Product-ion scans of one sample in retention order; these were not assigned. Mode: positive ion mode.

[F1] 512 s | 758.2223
strong (>30%): 758.2205
medium (5-30%): 281.0511 341.0168 355.0693 415.0359 429.0892 503.1057
weak (<5%): 147.0658 207.0329 221.0845 266.9993 295.1028 299.0614 326.9689 369.1237 400.9897 741.1912

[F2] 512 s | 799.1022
strong (>30%): 217.0184 411.0467 605.0731
medium (5-30%): 587.0527 781.0820 799.1015
weak (<5%): 393.0306

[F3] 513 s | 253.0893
strong (>30%): 59.0644 116.9688 195.0365
medium (5-30%): 134.9782 253.0901
weak (<5%): 114.9529 152.9908

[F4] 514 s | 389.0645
strong (>30%): 116.9690 195.0365
medium (5-30%): 371.0554 389.0661
weak (<5%): 134.9792

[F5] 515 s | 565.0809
strong (>30%): 195.0357 371.0547
medium (5-30%): 310.9964 329.0075 565.0815
weak (<5%): 116.9688 268.9509

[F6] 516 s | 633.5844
strong (>30%): 633.5809
medium (5-30%): 263.2553 264.2640 266.2829 615.6221
weak (<5%): 125.1352 262.2487 262.2614 263.2819 267.2848 267.3061 281.2636 284.2941 284.3166 285.2950 367.3973 615.5910 631.6255

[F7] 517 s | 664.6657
strong (>30%): 629.5381 646.6422
medium (5-30%): 59.0633 278.2849 279.2845 280.2881 298.2967 365.3170 377.2585 440.1999 495.2719 496.2744 552.3301 608.3976 627.5234 628.6362 647.5397
weak (<5%): 297.2946 440.2290 611.5222 629.5683 647.5529

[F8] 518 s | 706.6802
strong (>30%): 706.6805
medium (5-30%): 59.0644
weak (<5%): 161.1352 184.0756 262.2495 263.2372 280.2679 333.2785 337.2749 339.2797 339.2960 367.3251 385.3430 407.3257 409.3291 612.6127 629.5409 630.6004 630.6246 648.6239 671.5782 689.5569 689.5976

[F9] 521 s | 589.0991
strong (>30%): 201.0446 395.0737
medium (5-30%): 589.1035

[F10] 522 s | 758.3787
strong (>30%): 184.0734 758.3804
weak (<5%): 281.0551 355.0733 429.1092 755.9799

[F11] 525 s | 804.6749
strong (>30%): 804.6821
medium (5-30%): 184.0737 621.4891 744.6214 745.4756 786.6773
weak (<5%): 125.0020 146.9865 221.0501 222.0477 238.0465 461.2918 473.3243 474.3239 474.3463 599.4986 605.5549 663.6350 726.6214 744.6488 745.5141 751.4913 802.0359

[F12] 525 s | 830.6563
strong (>30%): 184.0734 195.0364
medium (5-30%): 618.0054 636.6009 647.5085 771.4924
weak (<5%): 689.6447 723.3455 730.4536

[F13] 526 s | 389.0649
strong (>30%): 116.9689 195.0365
medium (5-30%): 371.0544 389.0663
weak (<5%): 134.9793

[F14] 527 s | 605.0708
strong (>30%): 217.0180 411.0466
medium (5-30%): 587.0515 605.0649
weak (<5%): 116.9721

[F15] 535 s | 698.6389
strong (>30%): 264.2696 698.6405
medium (5-30%): 252.2689 282.2791
weak (<5%): 282.3008 368.3948 425.3268 634.6393

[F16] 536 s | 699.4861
strong (>30%): 699.4911
medium (5-30%): 579.5339 601.5156
weak (<5%): 639.1724 697.2816

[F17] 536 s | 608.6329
strong (>30%): 268.2997 590.6157 608.6331
medium (5-30%): 286.3104 340.3582 590.6423
weak (<5%): 240.2688 286.3222 524.5173 588.7454 590.4391 591.3674 591.4695

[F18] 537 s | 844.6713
strong (>30%): 195.0362 844.6713
medium (5-30%): 116.9682 184.0736
weak (<5%): 632.6315 786.6073

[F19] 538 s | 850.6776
strong (>30%): 850.6714
medium (5-30%): 184.0727 656.6442
weak (<5%): 195.0342 217.0167 551.5034 576.5050 672.6249 799.6288 815.6644 815.6986 833.6762

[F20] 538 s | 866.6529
strong (>30%): 672.6238
medium (5-30%): 217.0176 579.5329
weak (<5%): 807.6204

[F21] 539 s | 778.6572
strong (>30%): 473.3303 743.6205 778.6572
medium (5-30%): 221.0483 461.2942 710.3844 725.6091 761.6286
weak (<5%): 193.0152 237.0432 491.3405 713.5745 731.5870

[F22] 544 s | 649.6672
strong (>30%): 649.6652
medium (5-30%): 266.2796 283.3185 442.3026 631.6184 631.6516
weak (<5%): 264.2730 265.2600 265.2787 278.2843 279.2814 280.2841 282.3011 282.3177 282.3438 283.2796 293.2967 300.3199 347.1802 348.1804 369.2191 397.3250 441.2959 443.3056 631.6985

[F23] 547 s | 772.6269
strong (>30%): 184.0731 754.7131
medium (5-30%): 59.0700 236.2376 264.2679 474.4725 687.6453 687.6674 707.4641 729.4958
weak (<5%): 59.0630 369.3491 585.4790 690.5606 690.5904 770.2365

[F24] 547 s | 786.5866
strong (>30%): 786.5930
medium (5-30%): 184.0734 358.2161
weak (<5%): 165.0910

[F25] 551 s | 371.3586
strong (>30%): 116.9688 195.0359 329.0079 371.3586
medium (5-30%): 184.8580 268.9482 310.9972 353.0444
weak (<5%): 294.9998 355.0686

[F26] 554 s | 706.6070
strong (>30%): 184.0749 369.3491 369.3678 706.6064
medium (5-30%): 147.1208 688.7317 689.5853

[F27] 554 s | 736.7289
strong (>30%): 701.5719 736.7263
medium (5-30%): 59.0636 179.0022 368.2824 369.3522 370.3535 431.2830 433.2667 437.3640 439.3773 463.3796 465.3971 491.4104 519.4418 547.4637 547.4899 575.5029 603.5339 660.6756 718.6166 718.6979 719.5922
weak (<5%): 59.0762 161.1328 192.9802 194.9949 201.1571 367.2828 438.0015 465.3825 465.4207 493.4246 718.6439 719.5717 719.6146

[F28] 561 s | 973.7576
strong (>30%): 973.7583
weak (<5%): 59.0639 837.6885 848.5332 908.6555 913.4241 913.5101 913.5818

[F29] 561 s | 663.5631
strong (>30%): 369.3535 495.2633 663.5654
medium (5-30%): 243.2111 277.2098 295.2253 439.2239 551.3363 607.3764 607.4000
weak (<5%): 81.0749 161.1348 277.2203 293.2021 439.1998

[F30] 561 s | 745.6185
strong (>30%): 745.6166
medium (5-30%): 59.0637 184.0786
weak (<5%): 59.0765 604.5383 667.4768

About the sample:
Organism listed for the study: Homo sapiens/Rattus norvegicus
Method: QTOF positive mode
Study: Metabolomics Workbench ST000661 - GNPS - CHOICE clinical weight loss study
